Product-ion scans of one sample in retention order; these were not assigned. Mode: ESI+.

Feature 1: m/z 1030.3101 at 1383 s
163.0601 (5), 237.0789 (100), 238.0792 (37), 239.0754 (40), 240.0764 (7)

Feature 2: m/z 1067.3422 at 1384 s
788.5319 (6), 891.4180 (6), 899.2602 (10), 905.0806 (6), 955.4211 (16), 1011.3925 (100), 1012.3104 (5), 1031.7054 (7), 1049.6412 (5)

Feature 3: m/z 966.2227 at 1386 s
147.0655 (41), 149.0447 (70), 167.0552 (5), 207.0324 (13), 221.0842 (74), 225.0428 (22), 239.0951 (17), 266.9996 (7), 281.0508 (25), 285.0092 (5), 299.0616 (11), 326.9641 (6), 341.0173 (13), 344.9764 (5), 355.0695 (9), 359.0284 (6), 400.9840 (20), 415.0361 (7), 460.9505 (38), 475.0026 (10), 534.9699 (51), 594.9368 (65), 608.9879 (10), 668.9551 (100), 683.0110 (4)

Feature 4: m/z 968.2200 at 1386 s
147.0652 (49), 149.0446 (86), 150.0443 (8), 207.0315 (14), 221.0840 (89), 222.0844 (15), 223.0803 (15), 225.0421 (22), 237.0791 (8), 239.0951 (15), 281.0494 (26), 299.0609 (10), 341.0152 (9), 400.9829 (10), 402.9828 (10), 460.9512 (20), 461.9526 (12), 462.9498 (18), 477.0015 (8), 534.9686 (19), 535.9705 (14), 536.9661 (26), 594.9407 (22), 595.9357 (26), 596.9360 (57), 668.9513 (29), 669.9569 (43), 670.9542 (100)

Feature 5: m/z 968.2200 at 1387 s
772.9999 (5), 847.0207 (17), 934.9436 (100), 950.9785 (47)

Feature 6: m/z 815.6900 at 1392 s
183.9904 (100), 184.9914 (27), 185.9553 (10), 797.5135 (20)

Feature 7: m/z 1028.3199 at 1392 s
237.0789 (100), 238.0795 (21), 239.0746 (15), 311.0977 (9)

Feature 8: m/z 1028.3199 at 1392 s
237.1247 (15), 978.5747 (26), 979.2273 (100)

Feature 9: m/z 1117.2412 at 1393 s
614.7357 (12), 632.7435 (15), 651.5760 (7), 759.2668 (7), 794.7490 (6), 847.2557 (8), 891.1199 (8), 892.1112 (8), 893.0905 (32), 906.1329 (6), 907.1553 (31), 955.9722 (6), 980.2194 (7), 981.1646 (65), 994.4842 (18), 995.2014 (47), 1006.3746 (6), 1010.0367 (22), 1011.0863 (96), 1012.2863 (7), 1068.5242 (15), 1069.2068 (99), 1075.9049 (9), 1081.4521 (7), 1083.0414 (100), 1084.9611 (29), 1086.0283 (6), 1100.1759 (6)

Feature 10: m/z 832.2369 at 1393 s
147.0656 (13), 149.0448 (25), 207.0323 (9), 221.0843 (50), 225.0428 (13), 239.0950 (11), 266.9989 (13), 281.0511 (52), 285.0097 (16), 299.0615 (25), 326.9656 (7), 341.0177 (31), 344.9764 (6), 355.0697 (100), 359.0283 (14), 400.9843 (13), 415.0366 (24), 429.0887 (6)

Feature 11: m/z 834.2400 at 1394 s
147.0655 (13), 149.0446 (25), 207.0320 (8), 221.0841 (54), 222.0844 (12), 223.0803 (11), 225.0426 (11), 239.0948 (11), 281.0509 (48), 282.0513 (17), 283.0479 (19), 285.0092 (7), 299.0612 (23), 300.0619 (7), 301.0589 (9), 341.0170 (19), 342.0178 (9), 343.0153 (11), 355.0694 (100), 356.0702 (51), 357.0672 (66), 359.0283 (9), 402.9812 (7), 415.0360 (18), 416.0369 (13), 417.0338 (20), 429.0880 (7), 431.0864 (8)

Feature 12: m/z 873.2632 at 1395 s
269.2201 (13), 270.0374 (20), 361.3723 (25), 504.3778 (48), 506.4526 (16), 507.5762 (17), 549.1816 (14), 572.3070 (21), 593.5543 (18), 680.7662 (18), 710.5342 (35), 729.2993 (17), 731.6971 (49), 732.8672 (19), 733.6744 (12), 812.3918 (23), 813.7405 (100), 814.6223 (96), 815.7891 (33), 829.6797 (27), 830.4533 (18), 835.6918 (57), 838.6573 (26), 843.5323 (96), 844.2440 (11), 854.7175 (22), 855.8217 (58), 858.9026 (52)

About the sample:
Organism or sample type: Homo sapiens
Instrument: LTQ Velos ETD
Study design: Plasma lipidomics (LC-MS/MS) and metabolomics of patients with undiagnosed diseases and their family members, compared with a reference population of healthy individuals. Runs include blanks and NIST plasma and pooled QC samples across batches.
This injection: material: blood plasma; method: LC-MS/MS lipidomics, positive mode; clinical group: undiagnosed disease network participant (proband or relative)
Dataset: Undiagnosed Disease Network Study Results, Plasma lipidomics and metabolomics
